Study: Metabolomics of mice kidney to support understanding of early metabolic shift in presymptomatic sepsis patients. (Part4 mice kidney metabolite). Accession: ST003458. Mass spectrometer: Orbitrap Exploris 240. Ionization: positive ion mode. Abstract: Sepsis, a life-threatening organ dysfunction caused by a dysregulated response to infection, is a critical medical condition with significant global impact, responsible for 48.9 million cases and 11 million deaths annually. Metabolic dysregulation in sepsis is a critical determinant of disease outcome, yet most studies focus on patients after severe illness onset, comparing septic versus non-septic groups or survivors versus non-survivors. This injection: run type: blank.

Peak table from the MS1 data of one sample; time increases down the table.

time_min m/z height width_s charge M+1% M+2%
11.67 277.180 8.9e4 33 - - -
11.67 579.361 7.2e4 6 - - -
11.67 245.051 6.6e4 5 - - -
11.67 111.044 6.4e4 4 - - -
11.68 565.855 7.7e4 7 - - -
11.68 148.097 5.9e4 4 - - -
11.69 315.253 4.7e5 6 1 19 -
11.69 339.251 8.8e4 5 - - -
11.69 350.947 6.4e4 20 - - -
11.69 269.211 6.2e4 11 - - -
11.69 423.275 5.2e4 8 - - -
11.70 678.338 4.8e5 91 - - -
11.70 129.091 9.3e4 6 - - -
11.70 244.191 7.9e4 59 - - -
11.72 187.096 5.8e4 7 - - -
11.72 129.048 5.5e4 9 - - -
11.72 197.117 5.5e4 7 - - -
11.72 174.961 5.3e4 6 - - -
11.73 495.224 7.7e4 14 - - -
11.73 207.159 7.3e4 9 - - -
11.73 154.123 7.1e4 5 - - -
11.73 291.195 6.1e4 9 - - -
11.74 699.268 3.4e5 101 - - -
11.74 393.298 3.2e5 13 - - -
11.74 691.351 1.6e5 37 - - -
11.74 183.138 8.6e4 92 - - -
11.74 388.342 8.3e4 11 - - -
11.74 448.350 7.9e4 16 - - -
11.74 734.570 7.8e4 22 - - -
11.74 564.359 7.4e4 28 - - -
11.74 213.185 7.2e4 20 - - -
11.74 359.243 6.0e4 6 - - -
11.74 67.054 5.7e4 5 - - -
11.75 270.316 1.3e5 6 - - -
11.75 537.149 1.3e5 4 - - -
11.75 551.345 8.6e4 24 - - -
11.75 543.842 8.2e4 9 - - -
11.75 294.866 7.1e4 8 - - -
11.75 670.234 6.1e4 7 - - -
11.75 566.571 5.9e4 8 - - -
